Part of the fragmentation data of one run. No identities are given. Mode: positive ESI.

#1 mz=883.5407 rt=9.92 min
<peaks>
169.0261/1.00
473.2621/0.92
474.2657/0.32
433.2716/0.23
339.2901/0.18
431.2515/0.15
134.9814/0.13
340.2933/0.12
473.3292/0.11
170.0295/0.11
432.2558/0.10
120.0826/0.10
559.2931/0.10
113.0015/0.09
187.0342/0.09
434.2682/0.07
63.9527/0.07
475.2692/0.07
455.2477/0.07
136.0576/0.07
441.2345/0.07
495.2411/0.07
369.2963/0.06
542.2838/0.06
112.0721/0.06
265.2521/0.06
808.4520/0.06
447.2339/0.06
126.0381/0.06
313.2900/0.06
399.8423/0.06
270.1907/0.05
302.1602/0.05
287.2122/0.05
379.2830/0.05
176.9879/0.05
</peaks>

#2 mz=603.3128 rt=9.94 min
<peaks>
603.3147/1.00
321.2414/0.21
302.1440/0.20
483.3629/0.15
415.1948/0.14
224.9820/0.13
327.2876/0.12
489.2185/0.12
396.4155/0.12
301.1375/0.12
475.2078/0.12
441.2410/0.12
570.2133/0.11
165.0554/0.11
150.9420/0.10
320.0994/0.10
341.3047/0.10
469.2033/0.10
347.1685/0.10
423.0031/0.10
343.2163/0.10
509.2480/0.10
294.8828/0.10
568.1125/0.10
245.0167/0.10
265.0723/0.10
292.9982/0.10
149.1281/0.09
170.9605/0.09
270.9754/0.09
353.2877/0.09
446.2028/0.09
530.0591/0.09
333.1283/0.09
345.1750/0.09
429.2236/0.09
</peaks>

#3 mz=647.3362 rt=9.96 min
<peaks>
184.0723/1.00
647.3377/0.78
350.2674/0.11
321.2383/0.08
349.2771/0.06
155.0108/0.06
475.9745/0.06
443.4400/0.06
142.9382/0.06
528.3841/0.06
532.3038/0.06
308.0417/0.06
352.9440/0.05
531.2770/0.05
161.0905/0.05
305.2753/0.05
373.2209/0.05
303.1353/0.05
453.2229/0.05
160.0175/0.05
187.1032/0.05
245.0789/0.05
346.2727/0.05
225.0933/0.05
343.9315/0.05
588.1711/0.05
185.0655/0.05
249.8348/0.05
275.2260/0.05
585.3062/0.05
135.1109/0.05
183.1438/0.05
334.9078/0.05
339.3097/0.05
549.2445/0.05
643.9963/0.05
</peaks>

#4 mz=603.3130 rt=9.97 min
<peaks>
603.3136/1.00
489.2257/0.26
301.1377/0.18
224.9780/0.16
557.1174/0.16
323.2151/0.13
242.9906/0.13
472.2307/0.12
323.2437/0.11
483.3647/0.11
321.2349/0.11
546.6342/0.11
565.3347/0.11
146.0888/0.11
320.9285/0.10
523.3422/0.10
206.1688/0.10
568.1408/0.10
341.2999/0.09
558.1331/0.09
308.8831/0.09
471.2198/0.09
477.1591/0.09
241.0039/0.09
311.2527/0.09
319.1967/0.09
405.9427/0.09
448.1855/0.09
500.3917/0.09
243.0294/0.08
267.3067/0.08
501.3392/0.08
292.8553/0.08
299.9115/0.08
222.0795/0.08
227.1079/0.08
</peaks>

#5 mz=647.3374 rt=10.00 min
<peaks>
647.3354/1.00
184.0723/0.90
346.2764/0.11
351.2502/0.11
528.3945/0.10
350.2655/0.10
453.2381/0.08
568.9465/0.08
134.8384/0.07
362.9511/0.07
193.1134/0.07
355.0758/0.07
396.9063/0.07
454.4619/0.07
104.1127/0.07
551.3848/0.06
348.2321/0.06
566.9522/0.06
347.2091/0.06
478.3290/0.06
568.3793/0.06
427.0683/0.06
439.3098/0.06
492.1995/0.06
185.0798/0.06
457.3507/0.06
303.2271/0.06
389.3158/0.06
500.1294/0.06
623.1246/0.06
306.9785/0.06
348.2729/0.05
125.0022/0.05
178.0684/0.05
287.6975/0.05
305.2570/0.05
</peaks>

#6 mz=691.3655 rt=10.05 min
<peaks>
691.3651/1.00
184.0776/0.22
95.0868/0.13
602.0195/0.11
650.9846/0.10
685.4736/0.10
639.0434/0.10
206.9687/0.10
550.6428/0.10
471.2375/0.10
602.7952/0.10
661.4260/0.09
437.8153/0.09
254.9029/0.08
276.0641/0.08
490.2168/0.08
585.1714/0.08
372.2805/0.08
616.0885/0.08
252.0768/0.08
259.1669/0.08
422.4675/0.08
651.5000/0.08
356.1740/0.08
499.1517/0.08
501.3613/0.08
502.0826/0.08
357.0298/0.08
412.8926/0.08
430.8809/0.08
456.0013/0.08
590.0718/0.08
168.9572/0.07
495.2559/0.07
129.1048/0.07
378.8600/0.07
</peaks>

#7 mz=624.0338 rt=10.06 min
<peaks>
622.0286/1.00
540.0046/0.14
477.9872/0.06
558.0140/0.05
393.9695/0.03
624.0322/0.03
455.9857/0.03
475.9913/0.03
415.9713/0.03
413.9760/0.03
331.9517/0.02
351.9575/0.02
541.0065/0.02
289.9426/0.01
353.9547/0.01
269.9367/0.01
457.9804/0.01
</peaks>

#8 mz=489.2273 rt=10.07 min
<peaks>
487.3569/1.00
150.9464/0.31
168.9564/0.24
413.3193/0.23
206.9755/0.19
224.9823/0.18
475.2126/0.18
457.1944/0.16
486.0668/0.13
242.9929/0.12
321.2134/0.12
186.9680/0.12
315.0233/0.12
175.0048/0.11
243.0573/0.11
336.8573/0.11
447.2278/0.11
339.2185/0.10
412.8321/0.10
465.2332/0.10
194.9242/0.10
311.2071/0.10
169.0271/0.10
370.1934/0.10
140.9230/0.10
337.2056/0.10
340.2367/0.10
410.9320/0.10
152.9402/0.10
225.9829/0.10
295.0876/0.09
355.0870/0.09
478.8671/0.09
141.8921/0.09
176.9772/0.09
313.1985/0.09
</peaks>

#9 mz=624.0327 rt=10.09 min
<peaks>
622.0289/1.00
540.0052/0.11
477.9874/0.04
558.0150/0.04
393.9696/0.03
475.9928/0.03
455.9870/0.03
413.9756/0.02
624.0317/0.02
331.9528/0.02
415.9710/0.02
541.0072/0.02
351.9597/0.01
353.9540/0.01
</peaks>

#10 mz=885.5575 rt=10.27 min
<peaks>
169.0251/1.00
339.2881/0.54
341.3032/0.28
433.2699/0.24
187.0363/0.16
112.9992/0.15
340.2898/0.15
342.3088/0.12
435.2838/0.12
265.2502/0.11
135.1156/0.10
249.2550/0.09
475.2728/0.07
491.1833/0.07
104.0519/0.07
474.2706/0.07
242.1440/0.06
436.2788/0.06
719.3351/0.06
437.2962/0.06
739.7311/0.06
473.2653/0.06
279.2714/0.06
163.1507/0.05
186.0552/0.05
434.2727/0.05
411.2868/0.05
333.1718/0.05
149.1338/0.05
187.0679/0.05
109.1018/0.05
134.9866/0.05
123.1074/0.05
341.2275/0.05
129.1049/0.05
622.0187/0.05
</peaks>

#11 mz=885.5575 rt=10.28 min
<peaks>
169.0255/1.00
339.2874/0.60
112.9996/0.32
341.3028/0.22
433.2684/0.22
187.0349/0.17
340.2900/0.15
435.2884/0.13
434.2777/0.07
473.2685/0.06
479.2538/0.06
475.2758/0.06
447.2458/0.05
613.0436/0.05
740.6126/0.05
323.3046/0.05
136.0752/0.05
327.3056/0.04
596.7883/0.04
458.2701/0.04
843.0361/0.04
193.1936/0.04
121.0998/0.04
181.0918/0.04
290.2995/0.04
294.9989/0.04
339.3564/0.04
519.1553/0.04
441.2244/0.04
82.0152/0.04
844.3121/0.04
101.0687/0.04
185.0047/0.04
285.2718/0.04
243.0759/0.04
501.4373/0.04
</peaks>

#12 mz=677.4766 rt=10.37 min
<peaks>
677.4785/1.00
184.0709/0.25
475.2825/0.06
382.8285/0.05
565.4007/0.05
387.0326/0.05
109.0996/0.05
457.2559/0.05
187.0298/0.05
380.8398/0.05
479.2411/0.05
598.3624/0.05
595.0557/0.05
397.0647/0.05
456.2560/0.05
204.9746/0.05
321.2354/0.05
326.9028/0.05
355.9003/0.05
200.9055/0.04
570.3317/0.04
134.9861/0.04
343.9204/0.04
377.2666/0.04
564.1111/0.04
646.1685/0.04
318.1215/0.04
373.0750/0.04
403.1081/0.04
506.2111/0.04
516.2695/0.04
78.8846/0.04
212.9915/0.04
446.1942/0.04
675.3578/0.04
170.0260/0.04
</peaks>

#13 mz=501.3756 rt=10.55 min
<peaks>
501.3741/1.00
498.2553/0.06
343.3163/0.05
217.0137/0.05
223.0730/0.04
115.9679/0.04
415.2671/0.04
305.2640/0.04
225.0934/0.04
372.2999/0.04
183.0793/0.04
209.0775/0.04
435.7965/0.04
461.9122/0.04
153.0176/0.04
475.1510/0.04
479.5591/0.04
283.1171/0.04
322.9830/0.04
391.4013/0.04
460.3840/0.04
225.9770/0.03
334.8683/0.03
335.1339/0.03
371.2421/0.03
383.7626/0.03
484.3461/0.03
209.0161/0.03
250.9547/0.03
373.0866/0.03
331.1937/0.03
466.2199/0.03
139.9878/0.03
187.9362/0.03
391.3148/0.03
332.1530/0.03
</peaks>

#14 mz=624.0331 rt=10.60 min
<peaks>
622.0291/1.00
540.0043/0.11
477.9883/0.05
558.0142/0.04
475.9936/0.04
393.9705/0.03
413.9755/0.03
624.0343/0.02
455.9856/0.02
415.9712/0.02
541.0077/0.02
331.9531/0.02
351.9587/0.02
289.9441/0.01
291.9364/0.01
</peaks>

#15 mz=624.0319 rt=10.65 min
<peaks>
622.0286/1.00
540.0040/0.11
477.9887/0.05
558.0146/0.04
393.9693/0.04
455.9866/0.03
475.9925/0.03
331.9526/0.02
624.0331/0.02
413.9762/0.02
415.9716/0.02
541.0076/0.02
351.9579/0.01
290.9248/0.01
</peaks>

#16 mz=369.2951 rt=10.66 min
<peaks>
369.2939/1.00
184.9830/0.22
189.0114/0.10
205.9377/0.10
175.0063/0.10
322.2046/0.10
192.9533/0.09
158.9908/0.09
172.9179/0.09
240.0421/0.08
266.0944/0.08
304.8127/0.08
240.8435/0.08
138.0986/0.08
142.9335/0.08
285.2583/0.08
198.0336/0.08
209.1852/0.08
262.0485/0.08
317.9939/0.08
150.9466/0.08
111.1145/0.07
201.0380/0.07
268.9113/0.07
161.0249/0.07
169.0012/0.07
175.1100/0.07
167.9511/0.07
329.2042/0.07
149.0334/0.07
232.0653/0.07
325.3306/0.07
335.8584/0.07
349.9591/0.06
</peaks>

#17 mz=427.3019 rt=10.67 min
<peaks>
427.3010/1.00
169.0244/0.17
112.9990/0.16
313.2708/0.13
168.9547/0.07
333.0774/0.06
261.1162/0.06
425.2446/0.06
133.1037/0.06
187.0414/0.06
170.0313/0.06
265.2050/0.06
129.9872/0.05
388.7944/0.05
153.0161/0.05
209.0846/0.05
291.3503/0.05
141.0188/0.05
170.9942/0.05
316.2346/0.05
340.2221/0.05
425.2621/0.05
95.0868/0.05
256.8649/0.05
274.1059/0.05
224.9800/0.05
198.9943/0.05
369.2949/0.05
173.9939/0.05
295.0774/0.05
187.0081/0.04
369.2341/0.04
203.9259/0.04
253.1194/0.04
137.0867/0.04
152.8922/0.04
</peaks>

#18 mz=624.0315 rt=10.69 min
<peaks>
622.0286/1.00
540.0044/0.12
477.9882/0.04
558.0148/0.04
393.9696/0.03
624.0325/0.03
475.9918/0.02
455.9864/0.02
415.9724/0.02
413.9756/0.02
331.9521/0.02
541.0067/0.02
351.9589/0.01
457.9850/0.01
</peaks>

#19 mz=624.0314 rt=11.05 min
<peaks>
622.0287/1.00
540.0043/0.12
477.9880/0.04
558.0142/0.04
455.9858/0.03
393.9689/0.03
475.9925/0.03
624.0331/0.02
415.9722/0.02
413.9754/0.02
331.9528/0.02
541.0093/0.01
351.9588/0.01
</peaks>

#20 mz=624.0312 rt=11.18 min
<peaks>
622.0289/1.00
540.0046/0.13
477.9880/0.04
558.0148/0.04
393.9692/0.03
475.9914/0.03
455.9857/0.03
331.9531/0.02
415.9731/0.02
413.9748/0.02
624.0303/0.02
541.0073/0.02
289.9418/0.01
351.9581/0.01
290.9268/0.01
</peaks>

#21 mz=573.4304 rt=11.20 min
<peaks>
573.4335/1.00
270.9654/0.17
509.1848/0.14
207.0030/0.12
242.9518/0.11
305.2569/0.10
341.3081/0.10
413.3329/0.10
188.9266/0.10
361.2148/0.10
288.9090/0.10
133.9834/0.10
204.9803/0.10
352.1787/0.10
245.0788/0.09
304.2367/0.09
321.9690/0.09
366.7363/0.09
449.1170/0.09
462.7667/0.09
247.1994/0.09
291.2178/0.09
323.1328/0.09
491.2163/0.09
524.7497/0.09
263.8535/0.09
272.9223/0.09
342.7785/0.09
399.9533/0.09
405.0762/0.09
405.7863/0.09
132.9981/0.09
193.0112/0.09
301.1967/0.09
410.0821/0.09
438.1522/0.09
</peaks>

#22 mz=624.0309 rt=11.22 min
<peaks>
622.0287/1.00
540.0045/0.12
477.9874/0.05
558.0150/0.04
475.9927/0.03
393.9693/0.03
455.9860/0.03
415.9724/0.02
624.0333/0.02
413.9752/0.02
331.9525/0.02
541.0074/0.02
351.9585/0.01
289.9414/0.01
</peaks>

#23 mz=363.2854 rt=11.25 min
<peaks>
185.0106/1.00
170.9942/0.74
174.9895/0.72
363.2806/0.70
200.9975/0.52
169.0127/0.48
142.9982/0.46
155.0009/0.45
165.0202/0.45
176.9908/0.43
166.9971/0.40
189.0052/0.40
211.0256/0.32
191.0099/0.31
177.0190/0.30
213.0254/0.30
140.9834/0.29
182.9943/0.29
165.0000/0.29
219.0314/0.29
191.0345/0.28
167.0350/0.26
200.0105/0.26
130.9984/0.26
203.0186/0.26
211.0037/0.26
183.0318/0.25
179.0094/0.25
215.0202/0.25
225.0425/0.25
267.0888/0.25
199.0027/0.25
153.0219/0.25
142.9830/0.24
148.9892/0.24
152.9969/0.24
</peaks>

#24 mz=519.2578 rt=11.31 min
<peaks>
519.2596/1.00
185.0153/0.14
307.1103/0.13
184.0729/0.12
101.9778/0.09
482.7109/0.09
251.0389/0.08
310.9999/0.08
275.0310/0.08
377.7580/0.08
341.0105/0.08
516.2581/0.08
481.2534/0.08
136.0760/0.07
216.9140/0.07
242.9610/0.07
172.9674/0.07
273.0766/0.07
335.1591/0.07
352.7832/0.07
191.0059/0.07
312.0876/0.07
351.1982/0.07
220.0489/0.07
260.9651/0.07
456.8334/0.07
503.4035/0.07
181.1531/0.06
424.8854/0.06
482.2786/0.06
166.0322/0.06
396.1217/0.06
517.2523/0.06
169.0993/0.06
173.0223/0.06
207.1173/0.06
</peaks>

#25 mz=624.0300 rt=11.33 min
<peaks>
622.0285/1.00
540.0043/0.12
477.9876/0.04
558.0137/0.04
393.9688/0.03
475.9910/0.03
624.0321/0.02
455.9850/0.02
331.9518/0.02
413.9745/0.02
415.9724/0.02
541.0070/0.02
351.9572/0.01
</peaks>

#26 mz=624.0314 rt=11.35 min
<peaks>
622.0287/1.00
540.0042/0.11
477.9867/0.04
558.0149/0.04
455.9850/0.03
475.9912/0.03
393.9689/0.03
624.0307/0.02
413.9762/0.02
331.9515/0.02
415.9709/0.02
541.0083/0.01
351.9581/0.01
289.9427/0.01
</peaks>

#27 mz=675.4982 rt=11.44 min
<peaks>
675.4995/1.00
218.2334/0.11
247.1087/0.11
312.1824/0.11
641.3264/0.11
547.4241/0.10
326.1770/0.10
305.2567/0.10
499.2047/0.10
499.8000/0.10
129.9712/0.10
136.0621/0.10
152.1531/0.10
127.1047/0.09
377.8044/0.09
298.8828/0.09
374.0698/0.09
496.9821/0.09
186.1228/0.09
198.0531/0.09
292.8448/0.09
364.2015/0.09
493.3772/0.09
131.8886/0.09
351.2690/0.09
215.0793/0.08
296.8724/0.08
345.2153/0.08
349.2007/0.08
356.3539/0.08
275.1631/0.08
356.1588/0.08
129.1025/0.08
312.1508/0.08
399.0434/0.08
492.0844/0.08
</peaks>

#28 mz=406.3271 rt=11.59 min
<peaks>
360.3232/1.00
169.0243/0.45
406.3260/0.40
339.2200/0.36
321.2063/0.28
361.3267/0.24
113.0004/0.20
321.2595/0.15
347.1664/0.15
155.0057/0.14
210.9684/0.13
137.0028/0.12
292.1241/0.12
327.1722/0.12
256.0497/0.12
375.0623/0.12
173.0104/0.12
274.0728/0.12
114.0035/0.11
116.9835/0.11
260.0923/0.11
216.0074/0.11
174.9889/0.11
218.0983/0.11
215.0531/0.10
244.8982/0.10
98.9851/0.10
123.1271/0.09
130.9953/0.09
187.0215/0.09
239.0349/0.09
371.2570/0.09
212.9246/0.09
240.0357/0.09
123.1072/0.09
170.0052/0.09
</peaks>

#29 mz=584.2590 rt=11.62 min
<peaks>
299.1373/1.00
300.1400/0.19
286.1298/0.16
297.1230/0.04
558.0127/0.04
210.0929/0.03
287.1358/0.03
298.1249/0.03
269.1035/0.03
271.1489/0.02
341.1795/0.02
327.2248/0.02
225.1010/0.02
227.1159/0.02
266.1509/0.02
301.1416/0.02
222.1979/0.02
466.1552/0.02
279.0512/0.02
299.9630/0.02
170.1971/0.02
201.0746/0.02
286.1788/0.02
302.1676/0.02
284.1152/0.02
198.9970/0.02
342.3076/0.02
451.2891/0.02
525.2599/0.02
137.1331/0.02
187.9007/0.02
254.1862/0.02
280.9404/0.02
133.1059/0.02
404.1900/0.02
106.0525/0.02
</peaks>

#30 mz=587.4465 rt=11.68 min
<peaks>
299.1369/1.00
587.4473/0.78
300.1423/0.44
558.0118/0.16
301.1387/0.11
286.1316/0.10
361.2325/0.09
239.1146/0.09
222.9394/0.07
414.9958/0.07
232.0714/0.06
375.0473/0.06
205.9235/0.06
246.9558/0.06
283.2643/0.06
270.1057/0.05
414.8784/0.05
159.8894/0.05
189.0087/0.05
267.9409/0.05
299.1980/0.05
473.2767/0.05
315.2528/0.05
339.2549/0.05
298.1345/0.05
133.0853/0.05
268.1264/0.05
271.1429/0.05
203.0498/0.05
331.2118/0.05
476.0020/0.05
508.1944/0.05
156.0768/0.05
404.3344/0.05
103.0163/0.05
185.8980/0.05
</peaks>

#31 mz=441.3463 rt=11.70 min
<peaks>
441.3443/1.00
112.9973/0.19
252.9604/0.12
270.2058/0.12
128.0007/0.12
113.0572/0.11
312.1249/0.11
173.0066/0.11
333.1446/0.11
182.0504/0.10
228.9351/0.10
187.0322/0.10
303.2273/0.10
111.0813/0.09
201.0179/0.09
344.1214/0.09
160.9845/0.09
170.9967/0.09
235.1574/0.09
423.3806/0.09
191.0085/0.09
204.0078/0.09
394.2511/0.09
133.9238/0.09
156.8873/0.09
351.1716/0.08
115.9563/0.08
169.0194/0.08
209.0065/0.08
439.2152/0.08
313.1934/0.08
133.0992/0.08
192.9501/0.08
202.8992/0.08
191.1486/0.08
294.1173/0.08
</peaks>

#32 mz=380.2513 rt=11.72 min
<peaks>
344.2779/1.00
174.9803/0.42
185.0005/0.38
188.9948/0.29
145.0076/0.28
152.9896/0.22
142.9954/0.21
140.9835/0.21
217.0247/0.21
198.9937/0.20
203.0097/0.19
176.9766/0.19
190.9907/0.18
335.1473/0.18
130.9944/0.18
213.0311/0.18
142.9772/0.16
214.2422/0.16
189.9994/0.16
199.0233/0.14
170.9896/0.14
183.0016/0.14
172.9841/0.13
204.0413/0.13
231.0121/0.13
267.0973/0.13
207.0443/0.13
122.0985/0.13
197.0643/0.13
167.0310/0.12
199.0616/0.12
212.9796/0.12
281.0720/0.12
226.0421/0.12
144.9880/0.12
156.9691/0.12
</peaks>

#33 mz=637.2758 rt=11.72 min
<peaks>
581.2155/1.00
525.1548/0.53
337.0085/0.52
393.0674/0.49
582.2205/0.39
637.2770/0.38
526.1569/0.16
583.2273/0.12
394.0686/0.10
147.1095/0.10
469.0960/0.09
338.0137/0.07
295.0940/0.06
527.1580/0.06
581.2961/0.06
189.1507/0.05
239.0379/0.04
283.0945/0.03
470.0938/0.03
315.1477/0.03
395.0799/0.03
151.0065/0.03
185.0915/0.03
413.0389/0.03
339.1541/0.03
395.8647/0.03
371.1613/0.03
432.2127/0.02
523.0036/0.02
163.0073/0.02
227.0403/0.02
367.1894/0.02
260.9852/0.02
302.2614/0.02
355.0156/0.02
215.0180/0.02
</peaks>

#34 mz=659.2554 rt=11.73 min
<peaks>
659.2567/1.00
639.2878/0.05
301.1265/0.05
380.2528/0.04
123.0757/0.04
185.0077/0.04
655.3851/0.04
336.0155/0.04
320.1712/0.04
295.1537/0.03
470.0191/0.03
496.1688/0.03
363.8604/0.03
303.8774/0.03
327.0185/0.03
529.1218/0.03
203.0157/0.03
200.0022/0.03
282.1194/0.03
301.1911/0.03
583.2540/0.03
149.9434/0.03
549.1794/0.03
341.9478/0.03
360.1201/0.03
657.5740/0.03
167.0283/0.03
310.1443/0.03
349.2494/0.03
583.2028/0.03
224.9765/0.03
321.1679/0.03
469.3212/0.03
542.3348/0.03
166.9923/0.03
199.1654/0.03
</peaks>

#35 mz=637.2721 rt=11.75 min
<peaks>
581.2126/1.00
525.1517/0.44
393.0651/0.44
337.0054/0.41
637.2721/0.31
582.2170/0.29
147.1090/0.12
526.1561/0.11
469.0913/0.11
583.2156/0.10
394.0690/0.07
239.0345/0.07
527.1544/0.06
338.0114/0.05
163.0075/0.04
227.0339/0.04
581.2889/0.04
470.0975/0.04
148.1135/0.03
189.1531/0.02
295.0922/0.02
449.1206/0.02
351.1539/0.02
283.1051/0.02
395.0667/0.02
161.1206/0.02
339.0091/0.02
337.9688/0.02
355.0148/0.02
584.2216/0.02
133.0939/0.02
413.0285/0.02
340.1683/0.01
581.1202/0.01
582.0177/0.01
106.0719/0.01
</peaks>

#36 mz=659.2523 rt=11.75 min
<peaks>
659.2526/1.00
301.1190/0.10
344.2773/0.09
345.2744/0.06
194.1937/0.05
275.1068/0.04
651.3664/0.04
435.1982/0.04
137.0566/0.04
329.9413/0.04
196.0456/0.04
143.1094/0.04
380.2486/0.04
599.4808/0.04
526.2549/0.03
336.1696/0.03
314.1123/0.03
430.3560/0.03
574.8458/0.03
186.0758/0.03
497.2238/0.03
355.1608/0.03
512.5743/0.03
528.1992/0.03
585.8093/0.03
314.8701/0.03
388.9554/0.03
581.2211/0.03
281.2299/0.03
383.2530/0.03
431.1997/0.03
484.8864/0.03
519.2380/0.03
601.9605/0.03
403.7988/0.03
544.2782/0.03
</peaks>

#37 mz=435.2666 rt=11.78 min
<peaks>
169.0180/1.00
112.9949/0.75
331.1650/0.14
97.9647/0.10
171.0237/0.10
170.0215/0.10
172.9992/0.10
205.1998/0.08
351.1693/0.08
184.9188/0.07
139.0072/0.07
155.9770/0.07
157.9359/0.06
185.0094/0.06
338.0157/0.06
345.2164/0.06
185.1621/0.06
249.2469/0.06
109.0983/0.06
249.0650/0.06
312.9853/0.06
375.1783/0.06
211.0899/0.06
373.1866/0.06
311.1524/0.06
332.8028/0.06
130.9923/0.06
167.0234/0.06
327.7815/0.06
332.7448/0.05
99.0405/0.05
268.0601/0.05
323.0948/0.05
100.9666/0.05
114.9987/0.05
141.9527/0.05
</peaks>

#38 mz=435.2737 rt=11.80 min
<peaks>
169.0207/1.00
112.9962/0.86
170.0240/0.16
141.9497/0.07
221.8867/0.07
187.0355/0.07
266.2757/0.06
210.9338/0.06
135.1233/0.06
180.9690/0.06
107.0789/0.06
131.0076/0.06
179.0090/0.05
181.9678/0.05
311.0967/0.05
123.1173/0.05
342.2909/0.05
128.9522/0.05
137.9569/0.05
199.0252/0.05
287.9457/0.05
433.2497/0.05
125.0879/0.05
298.1673/0.05
110.9753/0.05
115.0023/0.05
202.9336/0.05
261.1089/0.05
287.2648/0.05
426.7607/0.05
223.0608/0.05
186.0120/0.05
345.2244/0.05
298.9778/0.04
121.0986/0.04
155.0287/0.04
</peaks>

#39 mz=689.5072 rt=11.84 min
<peaks>
689.5065/1.00
495.2460/0.06
560.0757/0.05
226.0504/0.05
175.0660/0.05
332.2544/0.05
592.1387/0.05
257.0915/0.05
630.4531/0.05
658.9573/0.05
210.0319/0.04
304.9586/0.04
534.0651/0.04
674.2662/0.04
485.0540/0.04
632.1911/0.04
510.8989/0.04
380.2633/0.04
129.1057/0.04
132.0882/0.04
147.1065/0.04
347.2313/0.04
282.2751/0.04
347.1535/0.04
365.2076/0.04
366.0172/0.04
384.9313/0.04
619.2535/0.04
156.0974/0.04
175.1265/0.04
303.2773/0.04
329.0015/0.04
374.7583/0.04
445.2578/0.04
468.8322/0.04
329.2179/0.03
</peaks>

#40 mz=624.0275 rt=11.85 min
<peaks>
622.0236/1.00
540.0009/0.13
477.9853/0.06
558.0100/0.04
455.9827/0.04
393.9657/0.04
475.9867/0.04
415.9679/0.02
331.9499/0.02
624.0260/0.02
413.9729/0.02
541.0018/0.02
351.9564/0.01
269.9332/0.01
</peaks>

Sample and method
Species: Homo sapiens
Mass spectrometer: maXis
Material: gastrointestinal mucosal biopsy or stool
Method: aqueous extract, maXis
Study: Human dataset
